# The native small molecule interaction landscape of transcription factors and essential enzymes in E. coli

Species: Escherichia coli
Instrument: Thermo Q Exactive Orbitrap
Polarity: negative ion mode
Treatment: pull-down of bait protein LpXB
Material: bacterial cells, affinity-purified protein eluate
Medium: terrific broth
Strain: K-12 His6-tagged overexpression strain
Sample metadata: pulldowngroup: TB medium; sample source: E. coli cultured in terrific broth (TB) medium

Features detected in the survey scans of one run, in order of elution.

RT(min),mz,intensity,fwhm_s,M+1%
6.19,403.197,2.2e4,8,-
6.19,433.244,2.1e4,10,-
6.19,269.077,1.9e4,13,-
6.21,191.019,7.5e4,60,-
6.21,270.904,5.7e4,59,-
6.21,155.946,4.8e4,224,-
6.21,290.893,3.6e4,20,-
6.21,179.034,2.5e4,253,-
6.21,162.048,2.2e4,222,-
6.21,157.013,2.1e4,25,-
6.21,201.149,1.9e4,13,-
6.21,199.006,1.9e4,11,-
6.23,350.860,1.0e5,28,26
6.23,327.181,7.7e4,6,-
6.23,397.762,3.1e4,19,-
6.23,372.808,2.8e4,6,-
6.23,209.081,2.8e4,142,-
6.23,212.092,2.0e4,24,-
6.23,158.992,2.0e4,11,-
6.23,275.150,1.9e4,43,-
6.26,256.846,6.5e4,66,-
6.26,398.761,2.8e4,29,-
6.26,123.080,2.2e4,71,-
6.26,396.762,2.0e4,11,-
6.28,193.090,1.1e5,5,-
6.28,196.894,3.6e4,15,-
6.28,137.034,2.3e4,297,-
6.28,180.066,2.2e4,212,-
6.32,297.170,3.1e4,46,-
6.34,130.086,6.3e4,418,-
6.34,152.070,2.1e4,222,-
6.34,233.190,2.1e4,16,-
6.34,271.191,1.9e4,13,-
6.36,236.979,9.2e4,14,-
6.36,187.133,3.3e4,169,-
6.36,109.028,1.8e4,9,-
6.38,337.796,4.1e4,62,-
6.38,400.762,3.6e4,44,-
6.38,307.154,2.6e4,16,-
6.40,255.196,6.1e4,67,-
6.40,357.228,2.7e4,14,-
6.42,290.176,9.2e4,8,-
6.42,294.982,4.9e4,14,-
6.42,369.301,4.2e4,8,-
6.42,262.852,2.5e4,32,-
6.42,311.186,2.5e4,20,-
6.42,255.160,2.3e4,40,-
6.42,153.966,2.3e4,214,-
6.42,342.798,2.2e4,23,-
6.42,138.909,2.0e4,16,-
6.44,285.207,4.3e4,41,-
6.44,146.992,3.8e4,44,-
6.44,249.149,2.9e4,319,-
6.44,176.894,2.6e4,86,-
6.44,287.150,2.4e4,23,-
6.44,261.819,1.8e4,9,-
6.47,116.893,3.6e4,76,-
6.47,336.795,2.6e4,20,-
6.47,258.818,2.0e4,13,-
6.49,218.104,1.2e5,9,-
6.49,241.976,7.3e4,77,-
6.49,340.795,7.3e4,39,-
6.49,209.154,5.4e4,14,-
6.49,286.002,4.5e4,67,-
6.49,270.888,3.9e4,48,-
6.49,149.951,3.7e4,70,-
6.49,334.797,3.6e4,41,-
6.49,339.796,3.5e4,36,-
6.49,387.202,2.7e4,16,-
6.49,130.058,2.4e4,306,-
6.49,242.867,2.4e4,14,-
6.49,215.837,2.3e4,13,-
6.49,127.002,2.1e4,237,-
6.49,240.087,2.0e4,10,-
6.51,236.105,1.3e5,5,-
6.51,221.154,9.3e4,5,-
6.51,274.880,5.6e4,55,-
6.51,225.149,4.6e4,20,-
6.51,338.795,4.4e4,50,-
6.51,149.023,3.3e4,327,-
6.51,221.117,3.3e4,6,-
6.51,195.138,2.7e4,44,-
6.53,295.155,5.4e4,11,-
6.53,177.094,3.4e4,38,-
6.53,183.138,3.3e4,97,-
6.55,163.087,3.5e4,348,-
6.55,315.181,2.3e4,50,-
6.55,131.016,2.3e4,311,-
6.55,244.874,2.0e4,16,-
6.57,241.038,8.5e4,35,-
6.59,262.976,8.8e4,7,-
6.59,147.083,7.3e4,32,-
6.59,341.233,5.1e4,15,-
6.59,277.144,2.4e4,5,-
6.59,135.047,2.3e4,11,-
6.61,280.983,1.2e5,6,-
6.61,344.979,1.1e5,7,-
6.61,301.038,4.2e4,36,-
6.61,170.995,4.0e4,190,-
6.61,397.186,3.8e4,7,-
6.61,151.987,3.4e4,103,-
6.61,207.050,2.9e4,232,-
6.61,299.186,2.4e4,36,-
6.61,161.035,2.3e4,14,-
6.63,250.144,1.2e5,7,-
6.63,411.348,5.7e4,6,-
6.63,157.032,3.0e4,132,-
6.63,235.871,2.8e4,34,-
6.63,329.233,2.8e4,11,-
6.63,201.039,2.8e4,15,-
6.63,152.985,2.6e4,85,-
6.63,127.002,2.3e4,12,-
6.63,285.171,2.1e4,20,-
6.63,247.118,2.1e4,14,-
6.65,297.170,2.7e4,17,-
6.65,198.149,2.4e4,5,-
6.67,217.180,5.7e4,9,-
6.67,241.870,4.7e4,59,-
6.67,194.988,2.9e4,35,-
6.67,225.025,2.3e4,34,-
6.67,415.233,2.3e4,15,-
6.69,387.192,6.3e4,6,-
6.69,203.110,2.4e4,19,-
6.69,137.034,2.4e4,17,-
6.69,144.102,2.2e4,26,-
6.72,197.154,6.9e4,8,-
6.72,325.238,4.0e4,10,-
6.74,187.112,6.2e4,5,-
6.74,315.254,4.9e4,11,-
6.74,399.275,4.2e4,12,-
6.74,133.065,4.1e4,6,-
6.76,140.985,2.2e4,10,-
6.78,394.975,4.8e4,6,-
6.80,341.197,2.2e4,43,-
6.82,383.280,7.5e4,12,-
6.82,286.976,5.5e4,6,-
6.82,453.394,5.3e4,5,-
6.82,191.110,5.3e4,24,-
6.82,248.080,5.0e4,10,-
6.82,283.191,4.8e4,81,-
6.82,380.032,4.4e4,36,-
6.82,146.045,2.9e4,320,-
6.82,315.108,2.3e4,14,-
6.82,169.069,2.3e4,91,-
6.84,431.219,1.3e5,6,-
6.84,111.019,4.9e4,380,-
6.84,136.039,3.4e4,349,-
6.84,150.055,2.5e4,282,-
6.86,194.071,1.0e5,6,-
6.86,177.040,1.0e5,15,-
6.86,401.327,3.0e4,19,-
6.86,226.006,2.9e4,9,-
6.86,339.145,2.8e4,9,-
6.86,264.821,2.3e4,35,-
6.88,244.997,4.2e4,35,-
6.88,227.985,3.7e4,43,-
6.88,235.097,3.6e4,5,-
6.88,270.215,3.5e4,27,-
6.88,339.181,2.6e4,9,-
6.90,164.070,8.1e4,5,-
6.90,315.136,7.2e4,6,-
6.90,262.818,6.3e4,87,-
6.90,150.008,5.4e4,9,-
6.90,387.311,4.5e4,5,-
6.90,295.830,3.6e4,21,-
6.90,110.023,2.8e4,288,-
6.90,255.160,2.4e4,11,-
6.92,161.099,7.8e4,25,-
6.92,245.154,5.8e4,6,-
6.92,224.027,3.4e4,51,-
6.92,175.075,3.2e4,5,-
6.92,161.035,3.1e4,22,-
6.92,152.985,2.6e4,7,-
6.94,212.165,4.9e4,7,-
6.94,173.099,3.6e4,27,-
6.94,317.037,3.0e4,7,-
6.96,151.006,8.7e4,85,-
6.96,314.938,8.0e4,5,-
6.96,225.185,7.1e4,10,-
6.96,216.830,7.0e4,88,-
6.96,243.196,6.9e4,11,-
6.96,367.285,6.8e4,9,-
6.96,143.914,5.1e4,84,-
6.96,145.013,4.1e4,71,-
6.96,242.066,3.5e4,101,-
6.96,372.808,3.4e4,7,-
6.96,297.098,3.3e4,19,-
6.96,139.002,3.2e4,12,-
6.96,194.988,3.2e4,14,-
6.96,157.013,2.9e4,14,-
6.96,186.040,2.9e4,130,-
6.96,162.913,2.8e4,57,-
6.98,519.272,1.3e5,5,-
6.98,295.228,3.2e4,15,-
7.00,277.180,8.5e4,7,-
7.00,441.322,3.8e4,5,-
7.00,385.296,3.7e4,9,-
7.00,283.227,3.0e4,11,-
7.02,355.285,1.3e5,7,-
7.02,563.299,8.1e4,5,-
7.02,249.149,4.8e4,23,-
7.04,118.931,9.9e4,126,-
7.04,167.850,8.1e4,140,-
7.04,181.086,3.6e4,206,-
7.04,178.814,3.6e4,65,-
7.04,158.045,3.3e4,164,-
7.04,229.126,3.1e4,42,-
7.07,163.075,1.2e5,49,-
7.07,425.327,6.4e4,15,-
7.07,205.126,5.3e4,23,-
7.07,205.071,5.1e4,204,-
7.07,261.098,3.7e4,56,-
7.07,140.985,2.8e4,6,-
7.07,400.762,2.4e4,5,-
7.09,339.290,1.3e5,7,-
7.09,298.247,4.9e4,33,-
7.09,145.031,2.5e4,10,-
7.13,169.848,1.1e5,139,-
7.13,279.127,9.3e4,7,-
7.13,132.867,9.3e4,63,-
7.13,369.300,7.1e4,11,-
7.13,149.955,6.1e4,127,-
7.13,239.201,4.4e4,5,-
7.13,295.831,3.9e4,11,-
7.13,218.852,3.7e4,66,-
7.13,284.974,3.2e4,33,-
7.13,214.071,2.6e4,9,-
7.15,127.896,1.2e5,100,-
7.15,321.207,9.0e4,5,-
7.15,243.087,7.2e4,42,-
7.15,151.057,7.1e4,32,-
7.15,343.230,6.4e4,63,-
7.15,468.281,6.0e4,11,-
7.15,305.124,4.9e4,36,-
7.15,454.051,4.5e4,12,-
7.15,226.006,4.2e4,37,-
7.15,201.040,3.9e4,17,-
7.15,116.961,3.7e4,72,-
7.15,307.140,3.7e4,32,-
7.15,170.118,3.6e4,161,-
7.15,325.165,3.6e4,70,-
7.15,389.181,3.4e4,5,-
7.15,315.108,3.4e4,14,-
7.15,369.155,2.7e4,7,-
7.15,264.820,2.6e4,6,-
7.17,413.327,4.8e4,5,-
7.17,303.018,4.4e4,43,-
7.17,189.076,4.4e4,177,-
7.17,303.108,3.5e4,52,-
7.17,429.212,3.3e4,18,-
7.17,171.019,2.5e4,7,-
7.19,156.011,4.3e4,318,-
7.19,123.080,3.4e4,20,-
7.19,232.924,3.2e4,10,-
7.21,199.006,5.0e4,31,-
7.21,357.174,4.2e4,6,-
7.21,234.157,4.0e4,11,-
7.21,257.212,3.6e4,6,-
7.21,171.847,3.3e4,79,-
7.23,365.233,1.3e5,5,-
7.23,175.115,8.2e4,26,-
7.23,199.115,6.2e4,8,-
7.23,319.140,3.6e4,27,-
7.23,255.160,3.5e4,10,-
7.23,403.233,3.2e4,7,-
7.23,301.093,2.9e4,13,-
7.25,245.030,1.1e5,23,-
7.25,413.217,4.8e4,16,-
7.25,163.039,4.7e4,371,-
7.25,116.070,3.5e4,12,-
7.27,445.258,1.4e5,5,-
7.27,500.199,1.1e5,5,-
7.27,349.130,1.0e5,6,-
7.27,657.210,9.7e4,5,-
7.27,219.142,5.9e4,27,-
7.27,162.055,5.8e4,148,-
7.27,256.819,5.3e4,65,-
7.27,339.181,5.2e4,16,-
7.27,362.744,4.0e4,7,-
7.27,311.974,3.3e4,14,-
7.27,227.055,2.7e4,13,-
7.29,673.419,1.2e5,7,36
7.29,405.065,8.5e4,7,-
7.29,173.099,7.0e4,6,-
7.29,409.331,5.9e4,5,-
7.29,259.819,5.2e4,80,-
7.29,197.117,4.7e4,87,-
7.29,125.927,3.9e4,5,-
7.29,119.024,3.4e4,134,-
7.31,563.298,5.1e4,5,-
7.31,311.150,4.0e4,61,-
7.31,325.129,3.3e4,34,-
7.33,205.086,1.0e5,5,-
7.33,316.779,6.2e4,38,-
7.33,413.181,6.0e4,8,-
7.33,607.325,5.4e4,7,-
7.33,135.080,4.4e4,27,-
7.33,311.113,3.1e4,16,-
7.35,397.332,1.3e5,7,-
7.35,132.899,1.3e5,80,-
7.35,323.169,1.1e5,6,-
7.35,214.858,7.8e4,95,-
7.35,651.350,4.6e4,6,-
7.35,218.852,4.6e4,5,-
7.37,137.891,1.2e5,41,-
7.37,467.373,8.3e4,5,-
7.37,273.883,6.6e4,11,-
7.37,695.377,5.1e4,7,-
7.37,196.902,4.7e4,5,-
7.37,295.830,4.7e4,12,-
7.37,739.403,4.5e4,5,-
7.39,411.093,1.1e5,6,-
7.41,585.364,9.6e4,6,-
7.43,243.018,6.9e4,17,-
7.43,385.186,5.0e4,50,-
7.43,315.058,4.7e4,20,-
7.43,358.993,3.4e4,8,-
7.45,136.039,3.8e4,12,-
7.45,181.086,3.7e4,10,-
7.47,223.133,7.3e4,33,-
7.47,229.965,5.7e4,23,-
7.47,241.180,4.8e4,92,-
7.47,225.149,4.2e4,34,-
7.47,297.170,3.5e4,11,-
7.47,172.060,3.4e4,10,-
7.49,219.087,6.6e4,167,-
7.49,189.131,5.9e4,20,-
7.49,355.176,4.9e4,46,-
7.49,471.260,4.5e4,10,-
7.49,207.138,4.4e4,18,-
7.49,284.974,4.3e4,20,-
7.49,373.044,4.0e4,28,-
7.49,173.117,3.4e4,13,-
7.51,223.797,9.2e4,25,-
7.51,221.800,6.3e4,43,-
7.51,149.096,5.9e4,7,-
7.51,225.795,5.3e4,13,-
7.51,158.045,4.7e4,43,-
7.51,369.191,4.2e4,26,-
7.51,397.186,4.1e4,14,-
7.51,196.061,4.1e4,36,-
7.51,241.976,3.8e4,12,-
7.51,197.117,3.8e4,5,-
7.51,170.118,3.3e4,12,-
7.53,708.454,1.1e5,7,-
7.53,335.171,9.4e4,96,-
7.53,337.184,8.6e4,9,-
7.53,733.453,8.2e4,6,-
7.53,365.175,6.2e4,5,-
7.53,499.149,5.6e4,6,-
7.53,469.244,4.7e4,8,-
7.53,441.262,4.4e4,13,-
7.53,285.244,4.2e4,7,-
7.53,183.138,4.1e4,34,-
7.53,361.278,3.7e4,11,-
7.55,136.006,1.3e5,7,-
7.55,399.990,1.0e5,5,-
7.55,409.166,9.9e4,7,-
7.55,468.243,8.6e4,7,-
7.55,387.184,8.6e4,5,-
7.55,673.357,7.3e4,6,-
7.55,169.016,6.7e4,45,-
7.55,353.160,5.6e4,38,-
7.55,311.974,5.1e4,21,-
7.55,361.186,4.4e4,7,-
7.55,181.035,4.2e4,8,-
7.55,119.034,4.1e4,51,-
7.55,159.101,4.0e4,15,-
7.55,194.045,3.8e4,11,-
7.57,464.277,1.0e5,6,-
7.57,311.223,5.1e4,79,-
7.57,285.171,3.4e4,27,-
7.57,146.986,3.4e4,8,-
7.59,297.279,7.8e4,11,-
7.61,219.102,9.3e4,6,-
7.61,164.060,6.6e4,14,-
7.61,339.145,4.5e4,25,-
7.65,423.260,4.9e4,18,-
7.65,241.976,4.3e4,10,-
7.67,470.261,1.1e5,26,-
7.67,399.238,4.1e4,12,-
7.69,439.125,6.2e4,6,-
7.69,132.922,5.1e4,73,-
7.69,373.045,3.9e4,5,-
7.69,283.191,3.5e4,11,-
7.71,247.173,6.4e4,19,-
7.71,203.146,4.6e4,18,-
7.73,390.258,1.4e5,27,-
7.73,301.038,4.0e4,21,-
7.75,509.420,8.1e4,11,-
7.75,226.072,5.2e4,88,-
7.75,138.055,5.0e4,287,-
7.75,361.186,4.7e4,18,-
7.75,177.091,4.2e4,88,-
7.75,319.140,4.0e4,18,-
7.77,154.050,5.2e4,208,-
7.79,364.270,1.0e5,13,-
7.79,207.087,7.9e4,5,-
7.79,247.082,5.4e4,87,-
7.79,261.098,5.2e4,46,-
